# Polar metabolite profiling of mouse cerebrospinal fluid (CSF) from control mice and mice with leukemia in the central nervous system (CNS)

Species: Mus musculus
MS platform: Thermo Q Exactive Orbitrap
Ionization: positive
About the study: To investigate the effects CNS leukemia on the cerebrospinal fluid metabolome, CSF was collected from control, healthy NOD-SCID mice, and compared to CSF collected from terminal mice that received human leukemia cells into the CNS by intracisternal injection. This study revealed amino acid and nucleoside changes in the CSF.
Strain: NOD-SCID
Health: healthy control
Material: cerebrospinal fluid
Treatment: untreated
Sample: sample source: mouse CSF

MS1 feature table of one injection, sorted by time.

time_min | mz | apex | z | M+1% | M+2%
17.19 | 105.042 | 2.3e6 | - | - | -
17.19 | 696.818 | 2.1e6 | - | - | -
17.19 | 954.682 | 2.0e6 | - | - | -
17.19 | 553.813 | 1.8e6 | 1 | 48 | -
17.19 | 128.914 | 1.6e6 | - | - | -
17.19 | 612.836 | 1.4e6 | - | - | -
17.19 | 709.782 | 1.4e6 | - | - | -
17.19 | 274.935 | 1.2e6 | - | - | -
17.19 | 897.755 | 1.1e6 | - | - | -
17.19 | 655.830 | 1.0e6 | - | - | -
17.19 | 907.776 | 9.5e5 | - | - | -
17.19 | 320.903 | 9.1e5 | - | - | -
17.19 | 834.284 | 6.9e5 | 2 | 82 | -
17.19 | 846.745 | 6.6e5 | - | - | -
17.19 | 739.311 | 6.3e5 | - | - | -
17.19 | 812.802 | 6.1e5 | - | - | -
17.19 | 866.723 | 5.4e5 | - | - | -
17.19 | 976.665 | 4.6e5 | - | - | -
17.19 | 719.301 | 4.1e5 | 2 | 95 | -
17.19 | 741.283 | 3.7e5 | - | - | -
17.19 | 856.266 | 3.4e5 | - | - | -
17.19 | 234.820 | 3.3e5 | - | - | -
17.19 | 316.906 | 3.1e5 | - | - | -
17.19 | 75.199 | 2.9e5 | - | - | -
17.19 | 82.088 | 2.7e5 | - | - | -
17.19 | 544.796 | 2.5e5 | - | - | -
17.19 | 91.421 | 2.5e5 | - | - | -
17.19 | 91.697 | 2.4e5 | - | - | -
17.19 | 540.847 | 2.1e5 | - | - | -
17.19 | 482.821 | 2.0e5 | - | - | -
17.22 | 685.827 | 2.4e6 | - | - | -
17.22 | 855.764 | 1.4e6 | - | - | -
17.22 | 603.818 | 1.4e6 | - | - | -
17.22 | 634.818 | 1.4e6 | 1 | 18 | -
17.22 | 398.884 | 1.3e6 | - | - | -
17.22 | 601.845 | 1.1e6 | - | - | -
17.22 | 674.836 | 1.1e6 | - | - | -
17.22 | 862.809 | 9.2e5 | - | - | -
17.22 | 169.949 | 8.5e5 | - | - | -
17.22 | 128.962 | 7.2e5 | - | - | -
17.22 | 408.868 | 6.7e5 | - | - | -
17.22 | 877.745 | 6.5e5 | - | - | -
17.22 | 700.765 | 6.2e5 | - | - | -
17.22 | 728.320 | 5.5e5 | - | - | -
17.22 | 678.813 | 5.4e5 | - | - | -
17.22 | 572.804 | 4.8e5 | - | - | -
17.22 | 918.265 | 4.6e5 | - | - | -
17.22 | 731.755 | 4.2e5 | - | - | -
17.22 | 695.848 | 4.2e5 | - | - | -
17.22 | 770.812 | 3.6e5 | - | - | -
17.22 | 528.887 | 3.5e5 | - | - | -
17.22 | 75.200 | 3.1e5 | - | - | -
17.22 | 784.778 | 2.8e5 | - | - | -
17.22 | 70.754 | 2.8e5 | - | - | -
17.22 | 91.419 | 2.7e5 | - | - | -
17.22 | 82.089 | 2.7e5 | - | - | -
17.22 | 79.646 | 2.5e5 | - | - | -
17.22 | 88.978 | 2.4e5 | - | - | -
17.22 | 666.820 | 2.4e5 | - | - | -
17.22 | 84.531 | 2.0e5 | - | - | -
17.22 | 80.084 | 2.0e5 | - | - | -
17.25 | 864.782 | 2.6e6 | 1 | 22 | -
17.25 | 236.921 | 2.3e6 | - | - | -
17.25 | 802.782 | 1.9e6 | - | - | -
17.25 | 771.782 | 1.7e6 | 1 | 20 | -
17.25 | 848.718 | 1.5e6 | - | - | -
17.25 | 487.841 | 1.5e6 | - | - | -
17.25 | 937.774 | 1.3e6 | - | - | -
17.25 | 950.737 | 1.3e6 | - | - | -
17.25 | 274.894 | 1.2e6 | - | - | -
17.25 | 519.838 | 1.2e6 | - | - | -
17.25 | 594.801 | 9.2e5 | - | - | -
17.25 | 659.776 | 8.7e5 | 1 | 44 | -
17.25 | 908.745 | 7.4e5 | - | - | -
17.25 | 792.293 | 6.9e5 | - | - | -
17.25 | 594.831 | 6.0e5 | - | - | -
17.25 | 168.938 | 4.9e5 | - | - | -
17.25 | 890.709 | 4.9e5 | - | - | -
17.25 | 686.329 | 4.5e5 | - | - | -
17.25 | 504.805 | 3.3e5 | - | - | -
17.25 | 806.760 | 3.1e5 | - | - | -
17.25 | 762.795 | 3.0e5 | - | - | -
17.25 | 930.726 | 3.0e5 | - | - | -
17.25 | 84.963 | 2.9e5 | - | - | -
17.25 | 376.857 | 2.9e5 | - | - | -
17.25 | 817.718 | 2.7e5 | - | - | -
17.25 | 675.337 | 2.7e5 | - | - | -
17.25 | 70.315 | 2.6e5 | - | - | -
17.25 | 140.959 | 2.5e5 | - | - | -
17.25 | 80.085 | 2.4e5 | - | - | -
17.25 | 89.417 | 1.9e5 | - | - | -
17.27 | 870.700 | 1.3e6 | - | - | -
17.27 | 605.790 | 1.3e6 | - | - | -
17.27 | 793.763 | 1.2e6 | - | - | -
17.27 | 234.927 | 1.1e6 | - | - | -
17.27 | 888.740 | 1.0e6 | 1 | 68 | -
17.27 | 699.794 | 9.6e5 | - | - | -
17.27 | 106.971 | 9.4e5 | - | - | -
17.27 | 102.974 | 8.8e5 | - | - | -
17.27 | 815.746 | 8.1e5 | - | - | -
